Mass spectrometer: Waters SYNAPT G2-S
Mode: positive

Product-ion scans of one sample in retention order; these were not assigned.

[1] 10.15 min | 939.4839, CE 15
|| M/Z || norm. int. ||
|| 912.868 || 100 ||
|| 94.037 || 65 ||
|| 860.792 || 54 ||
|| 722.031 || 45 ||
|| 916.059 || 40 ||
|| 794.238 || 39 ||
|| 862.355 || 36 ||
|| 771.300 || 34 ||
|| 896.790 || 32 ||
|| 924.281 || 32 ||

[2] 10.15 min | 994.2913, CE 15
|| M/Z || norm. int. ||
|| 909.638 || 100 ||
|| 942.842 || 69 ||
|| 934.044 || 64 ||
|| 989.701 || 56 ||
|| 922.106 || 55 ||
|| 682.991 || 49 ||
|| 647.313 || 44 ||
|| 966.550 || 39 ||
|| 772.838 || 39 ||
|| 857.853 || 39 ||

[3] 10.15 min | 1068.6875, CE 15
|| M/Z || norm. int. ||
|| 758.403 || 100 ||
|| 757.899 || 96 ||
|| 910.958 || 89 ||
|| 949.652 || 79 ||
|| 958.092 || 73 ||
|| 996.322 || 70 ||
|| 1066.661 || 68 ||
|| 1019.211 || 63 ||
|| 747.916 || 59 ||
|| 883.286 || 58 ||

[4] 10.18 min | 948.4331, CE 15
|| M/Z || norm. int. ||
|| 749.144 || 100 ||
|| 718.143 || 85 ||
|| 809.744 || 83 ||
|| 873.641 || 74 ||
|| 746.401 || 66 ||
|| 699.627 || 60 ||
|| 927.247 || 60 ||
|| 129.101 || 57 ||
|| 908.128 || 53 ||
|| 867.423 || 51 ||

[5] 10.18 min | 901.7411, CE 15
|| M/Z || norm. int. ||
|| 898.994 || 100 ||
|| 759.742 || 95 ||
|| 86.097 || 87 ||
|| 704.811 || 83 ||
|| 136.076 || 77 ||
|| 808.347 || 67 ||
|| 878.150 || 66 ||
|| 840.777 || 64 ||
|| 602.320 || 61 ||
|| 680.854 || 55 ||

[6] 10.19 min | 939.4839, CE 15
|| M/Z || norm. int. ||
|| 730.058 || 100 ||
|| 130.103 || 88 ||
|| 750.365 || 79 ||
|| 814.686 || 74 ||
|| 906.999 || 65 ||
|| 599.267 || 60 ||
|| 857.257 || 60 ||
|| 577.331 || 57 ||
|| 747.282 || 47 ||
|| 829.212 || 47 ||

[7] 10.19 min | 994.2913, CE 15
|| M/Z || norm. int. ||
|| 806.025 || 100 ||
|| 957.963 || 92 ||
|| 963.986 || 92 ||
|| 850.156 || 89 ||
|| 560.286 || 75 ||
|| 917.970 || 71 ||
|| 968.811 || 70 ||
|| 738.873 || 69 ||
|| 601.747 || 64 ||
|| 924.443 || 64 ||

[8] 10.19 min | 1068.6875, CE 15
|| M/Z || norm. int. ||
|| 769.830 || 100 ||
|| 730.376 || 93 ||
|| 1066.911 || 86 ||
|| 848.697 || 85 ||
|| 688.324 || 77 ||
|| 898.411 || 74 ||
|| 1012.412 || 71 ||
|| 565.269 || 66 ||
|| 731.447 || 64 ||
|| 530.373 || 61 ||

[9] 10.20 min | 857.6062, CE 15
|| M/Z || norm. int. ||
|| 827.471 || 100 ||
|| 754.936 || 95 ||
|| 838.927 || 89 ||
|| 848.760 || 73 ||
|| 810.932 || 52 ||
|| 65.004 || 52 ||
|| 854.744 || 51 ||
|| 215.211 || 50 ||
|| 843.393 || 49 ||
|| 855.774 || 48 ||

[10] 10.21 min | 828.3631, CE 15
|| M/Z || norm. int. ||
|| 797.645 || 100 ||
|| 172.817 || 40 ||
|| 418.934 || 39 ||
|| 765.842 || 21 ||
|| 199.851 || 20 ||
|| 720.225 || 20 ||
|| 424.137 || 16 ||
|| 291.123 || 16 ||
|| 82.988 || 15 ||
|| 807.263 || 15 ||

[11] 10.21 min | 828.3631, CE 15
|| M/Z || norm. int. ||
|| 665.598 || 100 ||
|| 816.760 || 76 ||
|| 820.663 || 52 ||
|| 790.428 || 47 ||
|| 812.432 || 42 ||
|| 761.061 || 38 ||
|| 776.762 || 36 ||
|| 781.882 || 33 ||
|| 363.841 || 32 ||
|| 667.279 || 31 ||

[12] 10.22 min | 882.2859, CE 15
|| M/Z || norm. int. ||
|| 852.363 || 100 ||
|| 859.401 || 80 ||
|| 804.127 || 65 ||
|| 813.856 || 50 ||
|| 104.002 || 47 ||
|| 864.086 || 46 ||
|| 864.045 || 45 ||
|| 818.010 || 41 ||
|| 846.488 || 41 ||
|| 777.789 || 40 ||

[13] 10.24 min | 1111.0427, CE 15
|| M/Z || norm. int. ||
|| 978.740 || 100 ||
|| 1019.898 || 85 ||
|| 1041.598 || 83 ||
|| 961.227 || 83 ||
|| 1027.547 || 82 ||
|| 902.211 || 80 ||
|| 1022.728 || 78 ||
|| 1043.960 || 76 ||
|| 906.784 || 73 ||
|| 935.628 || 70 ||

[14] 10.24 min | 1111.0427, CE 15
|| M/Z || norm. int. ||
|| 1065.534 || 100 ||
|| 1109.205 || 80 ||
|| 1074.865 || 71 ||
|| 1039.652 || 67 ||
|| 1020.813 || 64 ||
|| 917.662 || 57 ||
|| 716.776 || 54 ||
|| 576.838 || 51 ||
|| 983.291 || 51 ||
|| 1105.100 || 50 ||

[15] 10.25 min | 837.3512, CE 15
|| M/Z || norm. int. ||
|| 811.069 || 100 ||
|| 732.715 || 73 ||
|| 722.085 || 66 ||
|| 303.350 || 54 ||
|| 751.841 || 54 ||
|| 163.881 || 48 ||
|| 268.028 || 43 ||
|| 804.030 || 38 ||
|| 280.864 || 36 ||
|| 810.968 || 34 ||

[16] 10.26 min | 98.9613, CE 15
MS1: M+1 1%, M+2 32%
|| M/Z || norm. int. ||
|| 63.133 || 100 ||

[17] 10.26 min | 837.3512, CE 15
|| M/Z || norm. int. ||
|| 818.583 || 100 ||
|| 476.465 || 78 ||
|| 792.865 || 72 ||
|| 694.061 || 70 ||
|| 807.841 || 68 ||
|| 825.288 || 49 ||
|| 831.619 || 46 ||
|| 575.359 || 44 ||
|| 750.415 || 44 ||
|| 214.130 || 43 ||

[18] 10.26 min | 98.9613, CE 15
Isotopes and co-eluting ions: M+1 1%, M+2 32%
|| M/Z || norm. int. ||
|| 85.369 || 100 ||

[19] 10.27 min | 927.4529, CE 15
|| M/Z || norm. int. ||
|| 918.834 || 100 ||
|| 911.723 || 81 ||
|| 904.940 || 79 ||
|| 742.450 || 53 ||
|| 249.031 || 50 ||
|| 387.726 || 48 ||
|| 465.340 || 40 ||
|| 644.325 || 35 ||
|| 782.627 || 33 ||
|| 924.483 || 32 ||

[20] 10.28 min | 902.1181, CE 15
|| M/Z || norm. int. ||
|| 787.664 || 100 ||
|| 873.289 || 94 ||
|| 852.848 || 86 ||
|| 849.844 || 75 ||
|| 766.837 || 40 ||
|| 890.289 || 39 ||
|| 584.798 || 38 ||
|| 869.256 || 35 ||
|| 861.508 || 32 ||
|| 895.030 || 31 ||

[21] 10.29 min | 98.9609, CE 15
|| M/Z || norm. int. ||
|| 59.568 || 100 ||
|| 78.755 || 100 ||
|| 60.083 || 83 ||
|| 95.047 || 83 ||

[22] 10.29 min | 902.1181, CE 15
|| M/Z || norm. int. ||
|| 895.560 || 100 ||
|| 884.420 || 78 ||
|| 765.703 || 50 ||
|| 276.952 || 44 ||
|| 769.899 || 40 ||
|| 882.249 || 37 ||
|| 769.415 || 36 ||
|| 896.688 || 30 ||
|| 862.263 || 29 ||
|| 517.293 || 27 ||

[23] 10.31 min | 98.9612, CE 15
|| M/Z || norm. int. ||
|| 81.025 || 100 ||
|| 75.004 || 97 ||
|| 53.936 || 84 ||
|| 62.049 || 54 ||
|| 77.056 || 53 ||
|| 95.897 || 29 ||
|| 66.999 || 27 ||
|| 90.054 || 22 ||
|| 86.870 || 19 ||
|| 65.046 || 13 ||

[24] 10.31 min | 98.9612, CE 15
|| M/Z || norm. int. ||
|| 67.902 || 100 ||
|| 57.389 || 97 ||
|| 63.178 || 77 ||
|| 81.237 || 69 ||
|| 84.962 || 67 ||
|| 80.366 || 36 ||

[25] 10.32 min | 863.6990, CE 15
|| M/Z || norm. int. ||
|| 857.823 || 100 ||
|| 847.476 || 81 ||
|| 853.417 || 74 ||
|| 841.835 || 45 ||
|| 408.238 || 44 ||
|| 787.268 || 41 ||
|| 830.698 || 38 ||
|| 854.706 || 35 ||
|| 833.079 || 35 ||
|| 843.091 || 35 ||

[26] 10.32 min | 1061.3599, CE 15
|| M/Z || norm. int. ||
|| 850.525 || 100 ||
|| 964.963 || 82 ||
|| 1039.308 || 67 ||
|| 874.177 || 58 ||
|| 720.110 || 52 ||
|| 494.025 || 51 ||
|| 934.462 || 42 ||
|| 861.134 || 41 ||
|| 865.872 || 41 ||
|| 985.815 || 37 ||

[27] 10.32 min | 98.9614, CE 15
|| M/Z || norm. int. ||
|| 88.540 || 100 ||
|| 66.677 || 94 ||
|| 88.176 || 60 ||
|| 83.590 || 49 ||

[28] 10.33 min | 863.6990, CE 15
|| M/Z || norm. int. ||
|| 802.755 || 100 ||
|| 847.189 || 97 ||
|| 749.112 || 83 ||
|| 848.691 || 82 ||
|| 779.408 || 75 ||
|| 388.675 || 66 ||
|| 849.624 || 63 ||
|| 824.449 || 55 ||
|| 790.346 || 50 ||
|| 659.703 || 47 ||

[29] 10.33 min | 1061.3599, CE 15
|| M/Z || norm. int. ||
|| 876.932 || 100 ||
|| 928.410 || 25 ||
|| 615.132 || 24 ||
|| 1031.957 || 23 ||
|| 419.368 || 23 ||
|| 923.893 || 18 ||
|| 916.003 || 16 ||
|| 994.526 || 16 ||
|| 746.089 || 16 ||
|| 731.228 || 15 ||

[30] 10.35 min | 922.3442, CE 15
|| M/Z || norm. int. ||
|| 899.669 || 100 ||
|| 113.061 || 93 ||
|| 313.689 || 66 ||
|| 881.611 || 55 ||
|| 227.851 || 48 ||
|| 891.749 || 44 ||
|| 853.217 || 42 ||
|| 185.940 || 39 ||
|| 64.022 || 38 ||
|| 899.125 || 36 ||
